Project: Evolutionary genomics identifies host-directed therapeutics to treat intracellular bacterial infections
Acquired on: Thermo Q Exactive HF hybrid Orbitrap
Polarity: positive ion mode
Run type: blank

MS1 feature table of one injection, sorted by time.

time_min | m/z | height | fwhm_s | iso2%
11.92 | 784.5270 | 8.5e4 | 42 | -
11.92 | 1030.9906 | 7.7e4 | 2 | -
11.92 | 315.1775 | 7.0e4 | 11 | -
11.92 | 332.0052 | 6.7e4 | 3 | -
11.94 | 572.3614 | 7.8e4 | 17 | -
11.94 | 277.9218 | 7.5e4 | 56 | -
11.94 | 648.4621 | 6.8e4 | 6 | -
11.94 | 447.3459 | 6.6e4 | 17 | -
11.94 | 695.4994 | 7.1e4 | 6 | -
11.95 | 610.6245 | 1.6e5 | 54 | -
11.95 | 992.9565 | 1.1e5 | 9 | -
11.95 | 374.3627 | 7.4e4 | 42 | -
11.95 | 377.3257 | 7.4e4 | 3 | -
11.96 | 780.5676 | 3.6e5 | 66 | -
11.96 | 913.8189 | 9.0e4 | 4 | -
11.96 | 336.3257 | 7.6e4 | 24 | -
11.96 | 978.9416 | 7.4e4 | 3 | -
11.96 | 503.4221 | 6.9e4 | 13 | -
11.97 | 452.3578 | 6.9e4 | 10 | -
11.97 | 250.1414 | 6.7e4 | 17 | -
11.97 | 604.4490 | 1.1e5 | 12 | -
11.97 | 738.5498 | 1.0e5 | 40 | -
11.97 | 589.5308 | 6.7e4 | 2 | -
11.97 | 426.3686 | 6.7e4 | 33 | -
11.98 | 694.4957 | 1.5e5 | 27 | -
11.99 | 726.5016 | 1.9e5 | 60 | -
11.99 | 594.6011 | 1.3e5 | 21 | -
11.99 | 304.2996 | 7.4e4 | 54 | -
12.00 | 302.1406 | 9.0e4 | 30 | -
12.00 | 388.3417 | 8.5e4 | 15 | -
12.00 | 732.5465 | 6.6e4 | 5 | -
12.01 | 923.8820 | 1.6e5 | 5 | -
12.01 | 746.5623 | 8.0e4 | 61 | -
12.01 | 893.8330 | 7.0e4 | 10 | -
12.02 | 721.5775 | 7.4e4 | 30 | -
12.02 | 645.4972 | 6.7e4 | 8 | -
12.03 | 550.6285 | 1.1e5 | 24 | -
12.03 | 722.5264 | 1.1e5 | 6 | -
12.03 | 707.4912 | 9.6e4 | 28 | -
12.03 | 1080.9316 | 8.5e4 | 2 | -
